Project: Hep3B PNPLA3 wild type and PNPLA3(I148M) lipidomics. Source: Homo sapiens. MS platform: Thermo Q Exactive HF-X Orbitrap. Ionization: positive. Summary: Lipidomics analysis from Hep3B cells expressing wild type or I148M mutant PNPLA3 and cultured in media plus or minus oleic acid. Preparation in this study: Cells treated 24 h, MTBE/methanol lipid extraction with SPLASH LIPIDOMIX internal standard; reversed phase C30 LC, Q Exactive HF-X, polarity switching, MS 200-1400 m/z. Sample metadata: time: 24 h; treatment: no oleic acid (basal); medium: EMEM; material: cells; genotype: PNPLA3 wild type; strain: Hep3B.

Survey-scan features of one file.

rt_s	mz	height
67	446.253	1.1e6
67	322.258	7.8e5
67	366.284	5.8e5
67	343.209	5.1e5
68	338.253	1.2e6
68	294.227	9.3e5
69	281.138	2.9e6
69	474.284	2.7e6
69	514.316	1.3e6
69	544.363	9.9e5
69	473.264	7.4e5
69	504.276	5.5e5
70	453.167	6.4e6
70	488.264	4.2e6
71	360.180	3.2e6
71	332.149	2.3e6
71	225.196	1.4e6
71	315.122	1.0e6
71	353.078	8.0e5
71	249.206	7.2e5
71	751.307	5.7e5
72	274.274	3.4e6
73	331.249	1.1e6
73	230.190	8.3e5
74	313.321	4.8e6
74	343.295	2.1e6
74	240.232	7.9e5
75	288.289	2.6e6
78	272.258	8.2e5
83	306.264	4.1e6
83	250.159	2.3e6
83	289.237	5.4e5
84	230.248	1.3e6
86	381.110	1.1e6
87	388.211	6.3e6
87	387.191	9.3e5
87	254.248	5.7e5
87	433.177	5.3e5
89	360.180	3.6e6
89	288.253	2.8e6
89	343.154	2.5e6
92	542.324	1.3e6
93	264.174	3.9e6
93	298.274	1.2e6
93	280.263	1.1e6
93	312.229	1.1e6
94	267.172	5.4e6
94	291.231	6.0e5
94	311.209	5.7e5
95	500.277	6.0e5
95	298.347	6.0e5
97	385.273	1.1e6
97	574.314	5.2e5
97	557.287	4.8e5
98	371.326	6.6e5
99	378.321	5.6e5
100	279.159	4.6e6
100	301.141	3.2e6
100	324.217	2.4e6
100	342.167	7.5e5
100	317.115	6.7e5
100	316.321	6.7e5
100	268.263	5.6e5
104	468.308	5.7e6
107	568.340	9.0e5
108	468.389	1.0e6
108	548.346	5.1e5
109	512.415	1.4e6
109	556.442	1.3e6
109	526.293	9.0e5
109	688.520	8.3e5
109	732.546	6.8e5
113	544.339	2.7e6
113	425.214	1.0e6
114	452.277	5.8e5
115	332.331	1.7e6
115	448.290	6.7e5
115	403.232	6.3e5
115	502.292	2.7e6
115	520.340	1.6e6
126	482.324	2.8e6
126	316.284	1.0e6
127	790.588	6.2e5
127	570.355	5.4e5
128	326.378	1.4e6
129	746.562	8.7e5
131	330.336	9.3e5
133	339.289	1.2e6
134	508.340	9.8e5
135	302.305	1.4e6
139	546.355	6.7e5
146	438.379	9.9e5
147	394.352	5.6e5
148	688.520	1.1e6
149	644.494	1.7e6
149	350.326	8.7e5
150	400.342	2.4e6
150	483.408	5.3e5
151	600.468	2.1e6
151	527.435	7.3e5
